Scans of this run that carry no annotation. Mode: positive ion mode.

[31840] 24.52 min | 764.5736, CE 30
102.127 = 1.000
126.992 = 0.033
380.888 = 0.029
434.034 = 0.032
703.918 = 0.033

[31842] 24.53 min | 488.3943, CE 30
54.568 = 0.847
67.129 = 1.000
74.096 = 0.919
77.012 = 0.997
97.369 = 0.939
217.580 = 0.863
228.550 = 0.909
265.495 = 0.963
277.583 = 0.903

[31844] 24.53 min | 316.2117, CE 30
62.106 = 0.936
67.393 = 0.994
163.248 = 1.000
183.632 = 0.834
250.161 = 0.908

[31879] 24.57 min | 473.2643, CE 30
51.344 = 0.212
55.859 = 0.266
59.060 = 1.000
308.133 = 0.202

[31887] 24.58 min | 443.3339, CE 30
56.014 = 0.134
91.042 = 0.159
119.070 = 0.146
245.936 = 0.168
440.053 = 0.163
443.334 = 1.000

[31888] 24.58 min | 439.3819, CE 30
63.686 = 0.750
65.865 = 0.765
133.087 = 0.932
139.833 = 1.000
199.606 = 0.742
208.521 = 0.960

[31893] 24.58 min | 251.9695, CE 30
55.317 = 0.189
56.019 = 0.163
58.224 = 0.204
62.419 = 0.200
96.719 = 0.184
102.128 = 1.000
165.736 = 0.171
198.884 = 0.171

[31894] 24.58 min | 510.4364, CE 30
54.716 = 0.913
89.059 = 0.940
237.415 = 0.877
294.017 = 1.000

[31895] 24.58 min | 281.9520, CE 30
97.018 = 0.359
104.992 = 1.000
168.063 = 0.286
196.224 = 0.338

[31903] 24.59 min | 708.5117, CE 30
393.940 = 0.244
495.267 = 0.776
551.330 = 1.000
607.389 = 0.649
635.134 = 0.220

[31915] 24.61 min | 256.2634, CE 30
194.009 = 0.211
256.263 = 1.000

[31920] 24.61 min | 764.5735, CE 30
102.127 = 1.000
132.077 = 0.031
136.988 = 0.030
155.872 = 0.029
371.117 = 0.038

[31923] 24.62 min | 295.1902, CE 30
158.242 = 0.938
274.909 = 1.000

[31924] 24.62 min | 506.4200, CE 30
88.112 = 1.000
89.783 = 0.692
89.858 = 0.628
97.953 = 0.548
102.765 = 0.619
374.947 = 0.631

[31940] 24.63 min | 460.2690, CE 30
114.947 = 0.232
119.086 = 0.815
132.177 = 0.243
135.081 = 0.283
159.066 = 1.000
175.838 = 0.242
238.234 = 0.201
279.725 = 0.309
383.316 = 0.760

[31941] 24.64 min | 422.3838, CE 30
55.956 = 0.769
112.050 = 1.000
130.989 = 0.933
314.449 = 0.779

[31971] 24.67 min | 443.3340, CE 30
69.558 = 0.251
73.399 = 0.226
73.885 = 0.233
109.533 = 0.230
247.267 = 0.244
261.333 = 0.237
443.335 = 1.000

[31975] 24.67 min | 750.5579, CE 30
88.112 = 1.000
236.975 = 0.027
595.390 = 0.024
695.448 = 0.029

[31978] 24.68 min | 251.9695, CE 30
51.959 = 0.191
102.127 = 1.000
118.112 = 0.218
134.943 = 0.188
149.112 = 0.212
236.061 = 0.203

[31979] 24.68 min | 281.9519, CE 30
104.992 = 1.000
107.656 = 0.407
113.802 = 0.410
120.770 = 0.373
159.402 = 0.355
163.396 = 0.412

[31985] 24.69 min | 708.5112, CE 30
220.092 = 0.239
495.268 = 1.000
551.329 = 0.883
607.393 = 0.995
663.452 = 0.552

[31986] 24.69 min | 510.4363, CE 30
92.985 = 0.855
122.004 = 1.000
134.998 = 0.893
278.708 = 0.988

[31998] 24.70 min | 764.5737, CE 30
102.127 = 1.000
180.760 = 0.031
210.081 = 0.032
530.582 = 0.034

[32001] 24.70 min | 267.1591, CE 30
74.011 = 0.876
109.101 = 0.877
210.985 = 0.825
228.991 = 1.000

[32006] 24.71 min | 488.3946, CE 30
51.949 = 0.916
74.097 = 0.959
102.117 = 0.880
162.967 = 0.861
417.960 = 1.000

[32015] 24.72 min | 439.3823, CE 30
61.417 = 0.850
83.411 = 0.902
133.085 = 0.964
162.260 = 0.917
191.604 = 0.921
258.004 = 0.981
277.724 = 1.000

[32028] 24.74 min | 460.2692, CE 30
114.138 = 0.163
119.085 = 0.337
159.065 = 1.000
383.315 = 0.503

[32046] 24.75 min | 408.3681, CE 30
58.519 = 1.000
75.757 = 0.836
79.552 = 0.891
105.756 = 0.903
163.242 = 0.916
169.306 = 0.989
173.539 = 0.922
283.116 = 0.896
312.530 = 0.836
379.109 = 0.983

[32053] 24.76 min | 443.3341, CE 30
61.921 = 0.169
88.049 = 0.175
181.951 = 0.164
381.748 = 0.188
443.335 = 1.000

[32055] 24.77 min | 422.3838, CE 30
61.126 = 0.867
117.614 = 0.776
274.729 = 1.000
294.162 = 0.913

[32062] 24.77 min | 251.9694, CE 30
102.128 = 1.000
116.010 = 0.310
118.123 = 0.294
153.951 = 0.241

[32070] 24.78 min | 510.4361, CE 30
83.102 = 0.850
127.167 = 0.963
311.090 = 1.000
357.162 = 0.953

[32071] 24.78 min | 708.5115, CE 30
354.064 = 0.278
495.267 = 0.793
551.330 = 1.000
607.389 = 0.401

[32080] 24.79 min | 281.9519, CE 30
57.173 = 0.289
67.279 = 0.328
76.096 = 0.272
89.289 = 0.283
104.992 = 1.000
123.368 = 0.354
181.477 = 0.289
196.514 = 0.278

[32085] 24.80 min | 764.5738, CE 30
102.127 = 1.000
134.917 = 0.031
181.249 = 0.035
272.053 = 0.031
283.377 = 0.032

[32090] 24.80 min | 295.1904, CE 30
52.640 = 1.000
69.574 = 0.941
92.226 = 0.839
100.250 = 0.800
243.551 = 0.783
249.145 = 0.771

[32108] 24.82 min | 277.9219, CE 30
106.912 = 0.250
107.967 = 1.000

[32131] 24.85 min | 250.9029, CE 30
66.981 = 0.187
80.948 = 0.249
107.966 = 0.318
118.123 = 0.247
132.138 = 0.881
133.141 = 1.000

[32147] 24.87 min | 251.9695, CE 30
53.240 = 0.195
58.444 = 0.227
65.103 = 0.184
97.338 = 0.188
102.127 = 1.000
183.156 = 0.195
185.607 = 0.179
187.089 = 0.190

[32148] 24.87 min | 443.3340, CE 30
61.458 = 0.135
79.899 = 0.133
93.314 = 0.150
187.844 = 0.127
229.660 = 0.138
443.332 = 1.000

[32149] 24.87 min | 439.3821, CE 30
96.897 = 1.000
133.085 = 0.931
133.897 = 0.949

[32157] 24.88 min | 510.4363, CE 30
70.915 = 1.000
127.912 = 0.895
305.079 = 0.975
376.319 = 0.983

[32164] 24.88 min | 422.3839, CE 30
56.324 = 0.794
66.734 = 0.732
98.310 = 0.825
122.523 = 0.817
143.152 = 1.000
278.861 = 0.849
350.108 = 0.995

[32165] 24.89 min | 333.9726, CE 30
78.686 = 0.427
104.992 = 1.000
142.056 = 0.484
266.725 = 0.391

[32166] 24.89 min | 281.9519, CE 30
50.685 = 0.372
50.949 = 0.391
57.505 = 0.354
62.477 = 0.393
104.992 = 1.000
127.340 = 0.380
128.250 = 0.372
158.352 = 0.367
160.941 = 0.405

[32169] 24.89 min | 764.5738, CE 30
102.127 = 1.000
364.212 = 0.041
524.079 = 0.037
743.173 = 0.036

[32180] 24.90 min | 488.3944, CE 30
74.953 = 0.992
302.321 = 1.000
375.930 = 0.954

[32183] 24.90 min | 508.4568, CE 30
88.112 = 0.723
118.123 = 1.000
198.107 = 0.493
242.959 = 0.500
299.173 = 0.468

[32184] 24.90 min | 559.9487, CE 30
76.077 = 0.289
172.156 = 0.313
183.199 = 0.324
203.922 = 0.382
525.897 = 0.628
543.907 = 1.000

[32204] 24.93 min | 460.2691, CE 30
57.040 = 0.253
91.898 = 0.214
119.086 = 0.651
130.981 = 0.271
150.113 = 0.235
159.065 = 1.000
219.185 = 0.262
316.851 = 0.225
383.316 = 0.956
392.752 = 0.241
409.342 = 0.227
429.186 = 0.248

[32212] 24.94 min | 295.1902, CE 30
58.106 = 0.988
70.434 = 0.839
88.508 = 1.000
89.210 = 0.974
250.490 = 0.873

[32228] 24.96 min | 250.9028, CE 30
65.092 = 0.206
107.967 = 0.405
118.124 = 0.416
119.126 = 0.430
129.837 = 0.221
132.138 = 1.000
133.142 = 0.914

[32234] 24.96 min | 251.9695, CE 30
57.942 = 0.168
66.974 = 0.152
69.026 = 0.199
102.128 = 1.000
181.871 = 0.155

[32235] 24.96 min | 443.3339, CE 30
51.160 = 0.155
120.024 = 0.173
268.676 = 0.173
372.784 = 0.166
443.335 = 1.000

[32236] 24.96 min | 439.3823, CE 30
50.477 = 0.866
51.817 = 1.000
61.570 = 0.988
76.713 = 0.887
101.706 = 0.990
221.334 = 0.816

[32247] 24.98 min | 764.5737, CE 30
98.925 = 0.032
102.127 = 1.000
174.125 = 0.030
272.834 = 0.041
364.887 = 0.037

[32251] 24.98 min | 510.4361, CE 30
67.791 = 0.877
82.791 = 0.774
83.803 = 0.905
125.224 = 0.801
256.479 = 1.000

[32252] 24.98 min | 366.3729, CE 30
92.127 = 0.346
109.187 = 0.333
160.552 = 0.353
181.701 = 0.382
366.375 = 1.000

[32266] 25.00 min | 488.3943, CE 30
73.984 = 1.000
98.088 = 0.953
99.070 = 0.860
207.149 = 0.951
216.929 = 0.963
216.960 = 0.976
220.229 = 0.929

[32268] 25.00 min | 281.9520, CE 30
56.235 = 0.310
56.798 = 0.339
66.492 = 0.313
91.268 = 0.297
104.992 = 1.000

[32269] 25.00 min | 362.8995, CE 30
52.360 = 0.537
103.503 = 0.482
107.967 = 1.000
163.345 = 0.557
213.280 = 0.447
231.939 = 0.456

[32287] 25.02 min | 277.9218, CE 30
84.097 = 0.216
107.967 = 1.000
132.139 = 0.307
146.154 = 0.295

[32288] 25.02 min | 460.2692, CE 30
59.401 = 0.168
80.186 = 0.182
119.086 = 0.738
159.066 = 1.000
383.318 = 0.508

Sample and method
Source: Caenorhabditis elegans
Instrument: Thermo Orbitrap ID-X Tribrid
Run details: time: day 1 adult; medium: NGM plates with OP50, 51 mM NaCl; material: whole worms (day 1 adults); genotype: osm-8(dr170) ptr-23(dr180) double mutant; method: positive mode lipidomics, C18; sample source: C.Elegans tissue
Dataset: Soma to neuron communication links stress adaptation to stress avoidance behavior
